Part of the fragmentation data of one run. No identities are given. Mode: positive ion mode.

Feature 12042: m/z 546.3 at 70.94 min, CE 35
| m/z | rel. int. |
|---|---|
| 319.2 | 6 |
| 331.2 | 3 |
| 362.2 | 9 |
| 380.3 | 11 |
| 392.4 | 3 |
| 405.4 | 86 |
| 448.3 | 4 |
| 485.4 | 64 |
| 503.3 | 25 |
| 528.3 | 100 |

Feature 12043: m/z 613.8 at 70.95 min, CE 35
| m/z | rel. int. |
|---|---|
| 384.7 | 8 |
| 425.2 | 8 |
| 484.2 | 8 |
| 508.9 | 11 |
| 515.3 | 21 |
| 577.2 | 18 |
| 578.1 | 17 |
| 581.4 | 9 |
| 595.4 | 100 |
| 596.4 | 25 |

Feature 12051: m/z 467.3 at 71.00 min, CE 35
| m/z | rel. int. |
|---|---|
| 335.3 | 19 |
| 367.4 | 20 |
| 393.6 | 22 |
| 407.3 | 30 |
| 411.2 | 17 |
| 418.4 | 17 |
| 448.4 | 29 |
| 449.3 | 100 |
| 450.3 | 33 |
| 457.9 | 27 |

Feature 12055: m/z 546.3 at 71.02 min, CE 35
| m/z | rel. int. |
|---|---|
| 331.3 | 4 |
| 362.3 | 6 |
| 380.2 | 9 |
| 392.2 | 4 |
| 405.3 | 77 |
| 455.2 | 2 |
| 485.3 | 66 |
| 503.2 | 21 |
| 527.1 | 3 |
| 528.3 | 100 |

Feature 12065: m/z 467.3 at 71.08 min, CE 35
| m/z | rel. int. |
|---|---|
| 313.2 | 19 |
| 348.0 | 29 |
| 379.1 | 19 |
| 407.1 | 13 |
| 409.7 | 18 |
| 418.1 | 42 |
| 449.3 | 100 |
| 450.1 | 14 |
| 457.3 | 12 |
| 467.4 | 14 |

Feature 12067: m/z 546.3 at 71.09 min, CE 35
| m/z | rel. int. |
|---|---|
| 319.2 | 4 |
| 351.3 | 3 |
| 362.2 | 7 |
| 380.3 | 7 |
| 387.3 | 3 |
| 405.3 | 79 |
| 448.3 | 3 |
| 485.2 | 74 |
| 503.3 | 25 |
| 528.2 | 100 |

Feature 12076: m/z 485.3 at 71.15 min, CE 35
| m/z | rel. int. |
|---|---|
| 179.1 | 16 |
| 237.2 | 13 |
| 339.1 | 25 |
| 353.5 | 13 |
| 413.4 | 18 |
| 422.1 | 20 |
| 439.1 | 19 |
| 441.4 | 60 |
| 453.2 | 27 |
| 467.1 | 100 |

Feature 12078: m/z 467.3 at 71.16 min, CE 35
| m/z | rel. int. |
|---|---|
| 294.9 | 15 |
| 335.2 | 16 |
| 375.1 | 11 |
| 379.2 | 16 |
| 396.4 | 40 |
| 409.2 | 12 |
| 423.1 | 31 |
| 447.2 | 9 |
| 449.3 | 100 |
| 467.0 | 19 |

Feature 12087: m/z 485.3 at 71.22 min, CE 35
| m/z | rel. int. |
|---|---|
| 229.3 | 13 |
| 311.4 | 15 |
| 313.2 | 17 |
| 399.2 | 16 |
| 426.3 | 19 |
| 439.1 | 19 |
| 441.4 | 18 |
| 449.3 | 22 |
| 455.8 | 15 |
| 467.2 | 100 |

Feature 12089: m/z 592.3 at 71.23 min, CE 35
| m/z | rel. int. |
|---|---|
| 489.2 | 3 |
| 494.2 | 5 |
| 521.2 | 4 |
| 527.6 | 4 |
| 539.4 | 14 |
| 557.0 | 29 |
| 574.7 | 78 |
| 575.3 | 100 |
| 582.4 | 3 |
| 583.0 | 5 |

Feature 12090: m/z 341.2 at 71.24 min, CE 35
| m/z | rel. int. |
|---|---|
| 307.3 | 4 |
| 325.2 | 100 |

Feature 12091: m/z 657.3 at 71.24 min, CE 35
| m/z | rel. int. |
|---|---|
| 204.0 | 26 |
| 219.1 | 14 |
| 220.1 | 28 |
| 275.2 | 60 |
| 291.2 | 34 |
| 437.3 | 22 |
| 493.3 | 52 |
| 495.5 | 44 |
| 511.3 | 100 |
| 639.2 | 34 |

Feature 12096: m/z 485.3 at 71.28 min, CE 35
| m/z | rel. int. |
|---|---|
| 186.1 | 14 |
| 281.1 | 11 |
| 313.3 | 10 |
| 335.4 | 19 |
| 337.3 | 17 |
| 379.6 | 13 |
| 423.3 | 21 |
| 449.3 | 12 |
| 467.4 | 100 |
| 468.0 | 14 |

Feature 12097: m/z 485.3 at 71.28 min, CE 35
| m/z | rel. int. |
|---|---|
| 305.9 | 17 |
| 376.3 | 17 |
| 377.1 | 21 |
| 425.7 | 23 |
| 437.1 | 50 |
| 437.9 | 18 |
| 440.2 | 26 |
| 461.9 | 34 |
| 468.3 | 100 |
| 469.1 | 22 |

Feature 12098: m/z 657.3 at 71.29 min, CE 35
| m/z | rel. int. |
|---|---|
| 204.0 | 21 |
| 219.5 | 17 |
| 275.2 | 72 |
| 291.2 | 49 |
| 437.4 | 15 |
| 493.4 | 73 |
| 495.3 | 75 |
| 511.4 | 100 |
| 638.8 | 15 |
| 639.5 | 23 |

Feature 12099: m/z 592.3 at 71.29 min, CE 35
| m/z | rel. int. |
|---|---|
| 248.2 | 2 |
| 376.3 | 2 |
| 533.4 | 3 |
| 535.9 | 2 |
| 539.4 | 2 |
| 556.8 | 6 |
| 557.4 | 14 |
| 574.1 | 15 |
| 575.2 | 100 |
| 583.4 | 3 |

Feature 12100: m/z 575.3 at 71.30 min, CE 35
| m/z | rel. int. |
|---|---|
| 184.0 | 5 |
| 494.3 | 2 |
| 521.3 | 29 |
| 529.3 | 4 |
| 538.6 | 6 |
| 539.3 | 58 |
| 547.9 | 2 |
| 556.2 | 16 |
| 557.1 | 100 |
| 566.5 | 3 |

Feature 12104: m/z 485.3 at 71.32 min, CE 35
| m/z | rel. int. |
|---|---|
| 297.6 | 18 |
| 358.8 | 15 |
| 414.7 | 28 |
| 439.7 | 19 |
| 441.9 | 32 |
| 443.3 | 28 |
| 444.6 | 27 |
| 463.9 | 30 |
| 468.3 | 100 |
| 469.6 | 24 |

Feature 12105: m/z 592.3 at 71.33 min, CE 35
| m/z | rel. int. |
|---|---|
| 364.7 | 2 |
| 416.2 | 2 |
| 521.2 | 2 |
| 533.5 | 3 |
| 538.7 | 2 |
| 539.4 | 3 |
| 557.0 | 16 |
| 561.4 | 2 |
| 575.0 | 100 |
| 577.9 | 3 |

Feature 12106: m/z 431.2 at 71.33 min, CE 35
| m/z | rel. int. |
|---|---|
| 161.1 | 7 |
| 172.9 | 4 |
| 175.1 | 6 |
| 231.2 | 7 |
| 241.2 | 51 |
| 259.2 | 67 |
| 298.3 | 8 |
| 315.3 | 6 |
| 333.2 | 100 |
| 413.2 | 90 |

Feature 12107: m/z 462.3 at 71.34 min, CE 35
| m/z | rel. int. |
|---|---|
| 219.2 | 3 |
| 229.1 | 4 |
| 247.1 | 5 |
| 290.3 | 4 |
| 321.3 | 78 |
| 399.3 | 7 |
| 401.1 | 5 |
| 403.1 | 3 |
| 419.0 | 4 |
| 444.2 | 100 |

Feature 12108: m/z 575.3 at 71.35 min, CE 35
| m/z | rel. int. |
|---|---|
| 397.2 | 3 |
| 490.0 | 2 |
| 499.4 | 2 |
| 503.2 | 3 |
| 510.5 | 3 |
| 521.2 | 32 |
| 539.2 | 75 |
| 556.3 | 8 |
| 557.1 | 100 |
| 558.0 | 3 |

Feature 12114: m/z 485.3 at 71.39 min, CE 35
| m/z | rel. int. |
|---|---|
| 400.3 | 31 |
| 405.0 | 24 |
| 419.4 | 35 |
| 420.5 | 45 |
| 422.3 | 66 |
| 440.1 | 27 |
| 443.4 | 84 |
| 444.9 | 62 |
| 468.1 | 100 |
| 469.1 | 51 |

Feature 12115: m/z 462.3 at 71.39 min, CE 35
| m/z | rel. int. |
|---|---|
| 183.4 | 2 |
| 247.2 | 3 |
| 321.3 | 77 |
| 329.0 | 4 |
| 355.3 | 2 |
| 368.5 | 2 |
| 399.9 | 2 |
| 401.1 | 11 |
| 440.4 | 2 |
| 444.3 | 100 |

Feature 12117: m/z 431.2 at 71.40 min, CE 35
| m/z | rel. int. |
|---|---|
| 161.0 | 5 |
| 173.0 | 3 |
| 175.1 | 4 |
| 185.0 | 2 |
| 231.0 | 3 |
| 241.1 | 47 |
| 259.2 | 56 |
| 298.3 | 4 |
| 333.2 | 100 |
| 413.2 | 90 |

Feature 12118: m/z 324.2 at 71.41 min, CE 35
| m/z | rel. int. |
|---|---|
| 212.1 | 3 |
| 268.1 | 100 |
| 306.2 | 1 |

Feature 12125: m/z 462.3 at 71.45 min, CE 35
| m/z | rel. int. |
|---|---|
| 216.0 | 1 |
| 229.3 | 3 |
| 247.1 | 5 |
| 290.4 | 1 |
| 321.3 | 95 |
| 323.7 | 3 |
| 328.9 | 1 |
| 401.2 | 8 |
| 419.3 | 3 |
| 444.3 | 100 |

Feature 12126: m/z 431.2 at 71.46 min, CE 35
| m/z | rel. int. |
|---|---|
| 154.9 | 3 |
| 161.0 | 5 |
| 175.0 | 6 |
| 231.3 | 4 |
| 241.1 | 52 |
| 259.2 | 65 |
| 277.3 | 2 |
| 333.2 | 99 |
| 343.1 | 2 |
| 413.2 | 100 |

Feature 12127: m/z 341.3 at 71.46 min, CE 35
| m/z | rel. int. |
|---|---|
| 243.2 | 1 |
| 282.2 | 2 |
| 307.2 | 4 |
| 325.2 | 100 |

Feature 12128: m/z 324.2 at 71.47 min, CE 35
| m/z | rel. int. |
|---|---|
| 212.1 | 4 |
| 268.1 | 100 |

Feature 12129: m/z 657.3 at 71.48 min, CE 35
| m/z | rel. int. |
|---|---|
| 204.1 | 33 |
| 219.0 | 16 |
| 220.1 | 25 |
| 275.1 | 67 |
| 291.1 | 47 |
| 437.3 | 18 |
| 493.3 | 78 |
| 495.3 | 76 |
| 511.4 | 100 |
| 639.4 | 25 |

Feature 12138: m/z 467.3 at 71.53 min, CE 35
| m/z | rel. int. |
|---|---|
| 249.0 | 13 |
| 328.7 | 11 |
| 347.3 | 14 |
| 351.4 | 12 |
| 376.1 | 11 |
| 393.3 | 16 |
| 409.1 | 23 |
| 417.9 | 13 |
| 449.3 | 100 |
| 457.9 | 25 |

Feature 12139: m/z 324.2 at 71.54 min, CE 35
| m/z | rel. int. |
|---|---|
| 212.0 | 3 |
| 268.1 | 100 |
| 306.2 | 2 |

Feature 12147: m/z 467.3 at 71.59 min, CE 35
| m/z | rel. int. |
|---|---|
| 164.9 | 25 |
| 184.3 | 30 |
| 239.3 | 28 |
| 281.5 | 25 |
| 365.1 | 31 |
| 383.4 | 25 |
| 409.5 | 37 |
| 418.3 | 25 |
| 443.7 | 31 |
| 449.3 | 100 |

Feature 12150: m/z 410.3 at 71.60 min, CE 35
| m/z | rel. int. |
|---|---|
| 290.3 | 100 |
| 291.4 | 13 |
| 368.3 | 2 |
| 392.3 | 6 |
| 393.3 | 2 |

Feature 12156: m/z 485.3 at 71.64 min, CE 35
| m/z | rel. int. |
|---|---|
| 225.3 | 29 |
| 239.1 | 49 |
| 313.3 | 77 |
| 371.5 | 34 |
| 411.4 | 22 |
| 421.3 | 100 |
| 439.3 | 32 |
| 448.2 | 21 |
| 466.7 | 53 |
| 467.5 | 58 |

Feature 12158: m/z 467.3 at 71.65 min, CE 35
| m/z | rel. int. |
|---|---|
| 198.2 | 12 |
| 222.0 | 8 |
| 295.0 | 19 |
| 321.0 | 8 |
| 378.1 | 7 |
| 407.4 | 32 |
| 438.2 | 18 |
| 449.4 | 100 |
| 450.2 | 7 |
| 451.9 | 11 |

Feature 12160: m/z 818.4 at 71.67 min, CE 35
| m/z | rel. int. |
|---|---|
| 499.5 | 5 |
| 517.3 | 6 |
| 617.4 | 6 |
| 655.5 | 42 |
| 656.4 | 18 |
| 720.3 | 6 |
| 737.6 | 6 |
| 782.3 | 5 |
| 799.7 | 38 |
| 800.3 | 100 |

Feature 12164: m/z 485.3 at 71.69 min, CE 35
| m/z | rel. int. |
|---|---|
| 218.1 | 26 |
| 320.3 | 55 |
| 378.7 | 48 |
| 387.2 | 89 |
| 415.2 | 30 |
| 442.2 | 52 |
| 443.2 | 33 |
| 447.2 | 31 |
| 467.0 | 100 |
| 475.8 | 47 |

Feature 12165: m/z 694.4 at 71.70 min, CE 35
| m/z | rel. int. |
|---|---|
| 243.4 | 10 |
| 353.1 | 17 |
| 497.3 | 59 |
| 595.7 | 14 |
| 596.5 | 10 |
| 613.6 | 21 |
| 658.6 | 13 |
| 663.4 | 20 |
| 676.1 | 100 |
| 676.8 | 20 |

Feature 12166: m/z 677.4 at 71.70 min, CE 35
| m/z | rel. int. |
|---|---|
| 425.4 | 46 |
| 453.4 | 25 |
| 471.3 | 30 |
| 509.5 | 29 |
| 517.3 | 36 |
| 528.4 | 23 |
| 561.5 | 32 |
| 588.9 | 56 |
| 617.5 | 42 |
| 659.0 | 100 |

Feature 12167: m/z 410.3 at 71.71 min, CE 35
| m/z | rel. int. |
|---|---|
| 290.3 | 100 |
| 291.3 | 14 |
| 368.3 | 2 |
| 392.4 | 6 |
| 393.5 | 1 |

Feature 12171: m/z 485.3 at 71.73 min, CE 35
| m/z | rel. int. |
|---|---|
| 269.1 | 18 |
| 310.0 | 19 |
| 357.4 | 17 |
| 393.2 | 25 |
| 407.2 | 54 |
| 438.2 | 38 |
| 439.4 | 45 |
| 449.3 | 84 |
| 467.2 | 100 |
| 468.4 | 43 |

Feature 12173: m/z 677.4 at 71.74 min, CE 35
| m/z | rel. int. |
|---|---|
| 333.3 | 25 |
| 413.3 | 20 |
| 432.6 | 21 |
| 487.2 | 29 |
| 531.4 | 18 |
| 575.6 | 14 |
| 615.3 | 14 |
| 640.9 | 24 |
| 658.7 | 100 |
| 659.4 | 42 |

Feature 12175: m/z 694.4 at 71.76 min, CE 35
| m/z | rel. int. |
|---|---|
| 241.1 | 19 |
| 354.2 | 31 |
| 413.5 | 20 |
| 433.4 | 19 |
| 498.2 | 37 |
| 614.9 | 21 |
| 629.6 | 19 |
| 664.4 | 24 |
| 676.6 | 100 |
| 677.6 | 70 |

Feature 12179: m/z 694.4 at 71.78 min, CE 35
| m/z | rel. int. |
|---|---|
| 261.2 | 13 |
| 353.1 | 86 |
| 497.3 | 100 |
| 514.7 | 41 |
| 595.5 | 21 |
| 639.6 | 13 |
| 659.3 | 93 |
| 675.1 | 14 |
| 676.4 | 42 |
| 677.0 | 23 |

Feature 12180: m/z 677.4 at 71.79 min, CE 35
| m/z | rel. int. |
|---|---|
| 335.3 | 31 |
| 353.2 | 24 |
| 457.3 | 27 |
| 515.3 | 31 |
| 583.6 | 28 |
| 591.8 | 29 |
| 617.5 | 37 |
| 618.6 | 27 |
| 658.7 | 100 |
| 659.6 | 31 |

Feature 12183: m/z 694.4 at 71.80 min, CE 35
| m/z | rel. int. |
|---|---|
| 332.4 | 39 |
| 353.7 | 32 |
| 497.0 | 63 |
| 498.3 | 100 |
| 596.4 | 39 |
| 597.4 | 26 |
| 650.6 | 25 |
| 660.3 | 53 |
| 676.6 | 85 |
| 677.5 | 37 |

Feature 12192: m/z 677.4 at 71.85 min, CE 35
| m/z | rel. int. |
|---|---|
| 352.1 | 45 |
| 479.1 | 35 |
| 495.6 | 34 |
| 613.8 | 59 |
| 622.2 | 34 |
| 630.4 | 45 |
| 634.8 | 54 |
| 659.6 | 100 |
| 660.4 | 60 |
| 664.1 | 34 |

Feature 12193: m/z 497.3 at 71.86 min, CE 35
| m/z | rel. int. |
|---|---|
| 243.2 | 12 |
| 261.2 | 24 |
| 335.2 | 100 |
| 351.3 | 18 |
| 369.3 | 33 |
| 387.4 | 14 |
| 405.2 | 15 |
| 443.3 | 35 |
| 461.4 | 38 |
| 479.3 | 51 |

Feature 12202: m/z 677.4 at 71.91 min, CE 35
| m/z | rel. int. |
|---|---|
| 333.2 | 27 |
| 357.3 | 22 |
| 416.9 | 31 |
| 557.4 | 34 |
| 576.2 | 25 |
| 580.7 | 100 |
| 632.5 | 33 |
| 659.9 | 60 |
| 660.7 | 43 |
| 661.3 | 31 |

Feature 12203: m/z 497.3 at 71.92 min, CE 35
| m/z | rel. int. |
|---|---|
| 243.2 | 11 |
| 261.3 | 22 |
| 335.3 | 100 |
| 351.3 | 18 |
| 369.4 | 20 |
| 387.3 | 11 |
| 405.2 | 14 |
| 443.3 | 41 |
| 461.3 | 28 |
| 479.4 | 45 |

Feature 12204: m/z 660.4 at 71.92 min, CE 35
| m/z | rel. int. |
|---|---|
| 335.3 | 67 |
| 336.3 | 62 |
| 351.2 | 33 |
| 370.3 | 38 |
| 443.6 | 63 |
| 444.4 | 92 |
| 462.4 | 72 |
| 479.3 | 54 |
| 480.3 | 100 |
| 498.4 | 36 |

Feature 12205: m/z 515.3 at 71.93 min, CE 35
| m/z | rel. int. |
|---|---|
| 239.4 | 3 |
| 353.3 | 10 |
| 358.9 | 5 |
| 390.1 | 3 |
| 443.4 | 3 |
| 451.3 | 5 |
| 461.4 | 14 |
| 479.5 | 29 |
| 481.6 | 3 |
| 497.4 | 100 |

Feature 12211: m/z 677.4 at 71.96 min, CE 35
| m/z | rel. int. |
|---|---|
| 280.2 | 18 |
| 323.2 | 18 |
| 347.4 | 23 |
| 441.3 | 21 |
| 516.4 | 19 |
| 560.3 | 36 |
| 604.2 | 26 |
| 635.5 | 30 |
| 659.2 | 36 |
| 660.3 | 100 |

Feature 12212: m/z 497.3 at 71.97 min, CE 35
| m/z | rel. int. |
|---|---|
| 243.2 | 11 |
| 261.2 | 16 |
| 317.3 | 10 |
| 333.3 | 10 |
| 335.2 | 100 |
| 351.2 | 17 |
| 369.3 | 17 |
| 443.3 | 29 |
| 461.3 | 29 |
| 479.3 | 42 |

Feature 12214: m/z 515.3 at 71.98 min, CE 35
| m/z | rel. int. |
|---|---|
| 285.3 | 3 |
| 353.4 | 3 |
| 358.5 | 6 |
| 383.2 | 5 |
| 433.2 | 4 |
| 443.3 | 8 |
| 444.9 | 5 |
| 461.3 | 21 |
| 479.4 | 39 |
| 497.3 | 100 |

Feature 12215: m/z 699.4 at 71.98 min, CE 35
| m/z | rel. int. |
|---|---|
| 347.0 | 4 |
| 360.1 | 1 |
| 365.1 | 10 |
| 421.1 | 5 |
| 537.4 | 100 |
| 538.3 | 16 |
| 617.4 | 1 |

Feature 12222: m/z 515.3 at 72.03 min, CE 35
| m/z | rel. int. |
|---|---|
| 339.2 | 3 |
| 358.3 | 3 |
| 368.6 | 5 |
| 419.3 | 6 |
| 443.4 | 6 |
| 451.6 | 4 |
| 461.3 | 17 |
| 466.4 | 3 |
| 479.3 | 44 |
| 497.3 | 100 |

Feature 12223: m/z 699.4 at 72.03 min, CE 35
| m/z | rel. int. |
|---|---|
| 347.1 | 4 |
| 365.1 | 9 |
| 421.2 | 6 |
| 537.3 | 100 |
| 538.4 | 14 |

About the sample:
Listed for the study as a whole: Daucus carota, Capsicum annuum, Malus pumila, Brassica oleracea var. italica
Instrument: LTQ-FT (Thermo Fisher Scientific)
Sample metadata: isolate: KDRI2022_SE62_KP002; tissue: stalk and floret; organism: Brassica oleracea var. italica
Data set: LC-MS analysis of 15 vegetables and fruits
